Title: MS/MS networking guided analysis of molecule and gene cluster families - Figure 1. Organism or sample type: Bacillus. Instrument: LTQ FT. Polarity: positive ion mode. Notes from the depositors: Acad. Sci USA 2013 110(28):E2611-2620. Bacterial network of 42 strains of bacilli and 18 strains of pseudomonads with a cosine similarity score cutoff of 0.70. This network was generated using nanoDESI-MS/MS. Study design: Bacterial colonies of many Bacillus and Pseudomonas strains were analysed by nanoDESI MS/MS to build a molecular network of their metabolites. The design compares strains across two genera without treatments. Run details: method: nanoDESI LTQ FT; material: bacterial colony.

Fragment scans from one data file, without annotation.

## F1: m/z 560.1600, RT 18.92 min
393.3197 / 13% | 394.1128 / 15% | 397.4526 / 20% | 412.2761 / 13% | 413.1747 / 23% | 414.2053 / 19% | 430.0394 / 13% | 431.1420 / 19% | 432.1392 / 13% | 433.0262 / 12% | 439.2812 / 14% | 442.2651 / 15% | 444.2069 / 13% | 445.2365 / 11% | 446.3037 / 17% | 469.1717 / 11% | 470.2729 / 15% | 485.2542 / 16% | 488.1739 / 13% | 499.3556 / 42% | 500.3853 / 34% | 515.3015 / 27% | 516.2756 / 16% | 523.1409 / 11% | 541.2228 / 100% | 542.2479 / 73% | 543.2037 / 42% | 550.2145 / 15%

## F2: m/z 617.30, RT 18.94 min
410.0939 / 11% | 414.2178 / 9% | 431.1046 / 31% | 433.0895 / 12% | 448.0557 / 9% | 454.2218 / 15% | 469.2444 / 18% | 470.4431 / 14% | 485.2491 / 17% | 487.2812 / 17% | 488.1981 / 15% | 489.2302 / 13% | 496.1316 / 9% | 501.3019 / 12% | 502.2979 / 9% | 503.3134 / 13% | 556.1996 / 17% | 557.1959 / 11% | 572.4804 / 19% | 573.3282 / 22% | 574.1947 / 14% | 580.5245 / 14% | 586.5090 / 16% | 598.2006 / 100% | 599.2197 / 60% | 599.8434 / 17% | 600.6225 / 49% | 607.0773 / 18%

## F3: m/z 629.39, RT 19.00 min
421.2449 / 5% | 437.1029 / 6% | 481.4688 / 5% | 497.0386 / 5% | 499.2219 / 5% | 542.2578 / 5% | 559.4194 / 5% | 560.3416 / 7% | 566.3632 / 4% | 569.1158 / 5% | 578.9462 / 15% | 579.7541 / 4% | 584.2980 / 5% | 585.2666 / 12% | 607.8458 / 6% | 610.3513 / 27% | 611.3129 / 20% | 612.4678 / 9% | 613.3600 / 9% | 615.9703 / 24% | 616.6581 / 29% | 618.0677 / 10% | 618.7531 / 11% | 619.3760 / 4% | 622.0637 / 100%

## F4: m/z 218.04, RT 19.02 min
113.0731 / 11% | 115.1096 / 16% | 118.1563 / 25% | 127.1492 / 7% | 129.1113 / 12% | 130.1549 / 9% | 150.1136 / 11% | 157.1393 / 34% | 171.1212 / 9% | 173.2190 / 7% | 174.1939 / 6% | 175.1496 / 20% | 176.0668 / 6% | 188.1993 / 8% | 199.1163 / 31% | 200.1427 / 100% | 201.2244 / 25%

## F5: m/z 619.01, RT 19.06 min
415.1253 / 17% | 431.1399 / 20% | 432.3942 / 13% | 433.1110 / 17% | 434.1832 / 14% | 455.8773 / 19% | 456.9365 / 9% | 471.3496 / 17% | 472.3704 / 21% | 485.8689 / 10% | 487.1293 / 17% | 489.1443 / 18% | 490.1252 / 20% | 502.0543 / 14% | 505.3927 / 11% | 506.2695 / 10% | 528.1945 / 15% | 545.1605 / 16% | 558.3301 / 11% | 572.5970 / 18% | 574.2527 / 28% | 575.1455 / 16% | 588.1812 / 39% | 600.2264 / 98% | 601.3550 / 100% | 602.4286 / 34% | 608.0393 / 11% | 608.9142 / 16%

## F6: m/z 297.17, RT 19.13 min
118.0679 / 10% | 140.1565 / 47% | 144.1478 / 17% | 156.1397 / 100% | 161.1880 / 51% | 164.2084 / 19% | 166.1470 / 14% | 168.2076 / 55% | 170.1324 / 10% | 182.0927 / 10% | 206.2336 / 9% | 208.0826 / 100% | 209.0445 / 45% | 223.1544 / 26% | 225.1902 / 43% | 226.0367 / 23% | 229.1346 / 19% | 230.0628 / 38% | 236.0987 / 10% | 237.0108 / 22% | 250.2288 / 10% | 251.1714 / 27% | 252.1966 / 30% | 253.2192 / 11% | 278.0714 / 69% | 279.0947 / 78% | 280.1985 / 51% | 288.1973 / 12%

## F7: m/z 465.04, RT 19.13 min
245.9178 / 10% | 262.0643 / 14% | 266.1219 / 62% | 303.1705 / 12% | 304.1968 / 9% | 305.3392 / 10% | 317.2074 / 23% | 335.0611 / 13% | 347.2189 / 9% | 350.3943 / 12% | 353.1578 / 11% | 366.1462 / 10% | 374.7356 / 16% | 376.3942 / 10% | 401.7489 / 9% | 404.1337 / 17% | 405.1869 / 14% | 420.2297 / 20% | 421.1880 / 9% | 431.2359 / 9% | 434.1490 / 13% | 446.1594 / 100% | 447.1974 / 56% | 448.2926 / 54% | 452.5492 / 11% | 455.0611 / 46% | 455.8486 / 23% | 458.0070 / 11%

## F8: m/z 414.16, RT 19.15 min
207.0922 / 10% | 216.1501 / 8% | 223.0305 / 9% | 224.1127 / 5% | 230.1326 / 5% | 234.1163 / 16% | 246.1443 / 18% | 248.0685 / 5% | 252.2636 / 6% | 286.1694 / 6% | 301.3050 / 5% | 324.1641 / 4% | 353.1214 / 5% | 378.2092 / 7% | 395.3625 / 16% | 396.2104 / 100% | 397.0623 / 10% | 398.0061 / 50%

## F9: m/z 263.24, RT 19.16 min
142.1667 / 4% | 172.2142 / 7% | 173.1852 / 29% | 174.0882 / 19% | 175.1803 / 40% | 191.1164 / 7% | 195.1061 / 4% | 199.1919 / 9% | 200.1629 / 7% | 202.1942 / 11% | 216.1817 / 9% | 217.1870 / 29% | 219.1615 / 27% | 220.1777 / 10% | 226.1981 / 10% | 233.1239 / 8% | 234.0674 / 7% | 235.1939 / 6% | 240.9402 / 4% | 244.0946 / 100% | 245.0765 / 69% | 246.0731 / 15% | 247.1132 / 18%

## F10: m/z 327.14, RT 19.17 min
140.1535 / 13% | 156.1064 / 57% | 158.1875 / 13% | 195.1267 / 5% | 197.2056 / 5% | 209.1768 / 6% | 211.1900 / 10% | 213.0835 / 5% | 226.1560 / 100% | 227.2243 / 5% | 229.2169 / 11% | 236.1051 / 18% | 237.1324 / 9% | 238.1401 / 18% | 242.0499 / 6% | 254.2417 / 9% | 255.1252 / 5% | 257.2003 / 6% | 266.1240 / 11% | 267.2139 / 6% | 282.2054 / 47% | 283.2008 / 27% | 284.3038 / 5% | 296.1998 / 5% | 308.0993 / 98% | 309.1352 / 42% | 310.0983 / 8% | 318.3208 / 5%

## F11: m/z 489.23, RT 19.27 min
214.1675 / 20% | 289.0849 / 17% | 304.1077 / 13% | 326.3223 / 26% | 341.1903 / 29% | 342.2171 / 14% | 343.1220 / 12% | 357.2404 / 30% | 359.3020 / 21% | 360.1928 / 29% | 368.3764 / 13% | 371.1717 / 21% | 399.1981 / 22% | 400.1934 / 29% | 414.1288 / 26% | 415.1173 / 14% | 428.2214 / 13% | 430.1421 / 12% | 444.2879 / 26% | 445.2490 / 15% | 452.2500 / 14% | 458.2661 / 14% | 466.1723 / 13% | 470.1867 / 100% | 471.2312 / 100% | 472.2600 / 26% | 479.1224 / 26% | 480.0156 / 36%

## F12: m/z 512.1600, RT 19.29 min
305.0370 / 8% | 349.0664 / 9% | 364.1811 / 6% | 365.1498 / 36% | 366.2272 / 10% | 374.1595 / 26% | 381.3043 / 7% | 383.3384 / 9% | 384.2928 / 7% | 391.1196 / 24% | 392.1333 / 100% | 396.2445 / 6% | 398.2913 / 7% | 421.0929 / 9% | 422.2621 / 9% | 434.0802 / 8% | 436.8269 / 8% | 440.4128 / 7% | 451.1076 / 18% | 452.0782 / 57% | 467.2379 / 10% | 468.2927 / 10% | 493.2912 / 28% | 494.2395 / 39% | 495.1919 / 16% | 496.1113 / 8% | 502.1414 / 12% | 503.6852 / 16%
